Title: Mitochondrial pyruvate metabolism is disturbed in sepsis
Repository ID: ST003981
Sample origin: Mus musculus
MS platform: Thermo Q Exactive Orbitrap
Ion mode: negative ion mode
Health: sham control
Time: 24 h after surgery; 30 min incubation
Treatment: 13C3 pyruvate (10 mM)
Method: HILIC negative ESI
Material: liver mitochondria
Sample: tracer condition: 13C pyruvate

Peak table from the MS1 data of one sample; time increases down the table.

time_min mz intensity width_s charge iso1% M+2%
26.53 396.310 5.0e5 16 - - -
26.54 199.145 6.6e6 15 1 12 -
26.54 269.186 5.5e6 15 1 15 -
26.54 325.200 9.8e5 17 - - -
26.54 439.353 9.3e5 13 - - -
26.54 373.232 6.8e5 35 - - -
26.54 303.003 4.9e5 13 - - -
26.54 391.258 4.5e5 17 - - -
26.55 181.009 1.6e6 23 - - -
26.55 209.004 1.0e6 18 - - -
26.55 380.253 9.6e5 17 - - -
26.55 236.165 9.3e5 36 - - -
26.55 379.331 7.5e5 11 - - -
26.55 238.217 6.4e5 13 - - -
26.55 235.017 4.8e5 13 - - -
26.56 100.933 1.3e7 76 - - -
26.56 223.019 1.0e7 18 1 7 -
26.56 127.001 5.4e6 32 - - -
26.56 169.048 2.7e6 28 - - -
26.56 185.043 7.7e5 37 - - -
26.56 169.012 7.1e5 41 - - -
26.56 172.022 4.6e5 39 - - -
26.57 328.211 4.2e6 34 1 20 -
26.57 263.011 2.1e6 14 - - -
26.57 308.146 1.6e6 32 - - -
26.57 387.024 1.4e6 8 - - -
26.57 345.013 1.2e6 11 - - -
26.57 256.227 8.0e5 17 - - -
26.57 277.027 7.3e5 14 - - -
26.57 291.006 7.1e5 9 - - -
26.57 246.980 5.2e5 13 - - -
26.58 305.021 5.0e6 10 - - -
26.58 435.246 5.8e5 14 - - -
26.59 316.247 1.4e6 17 - - -
26.59 320.221 9.1e5 38 - - -
26.59 702.516 7.5e5 11 1 42 -
26.59 636.459 6.2e5 12 - - -
26.59 344.233 5.7e5 18 - - -
26.60 276.159 8.1e6 13 1 17 -
26.60 251.050 7.6e5 15 - - -
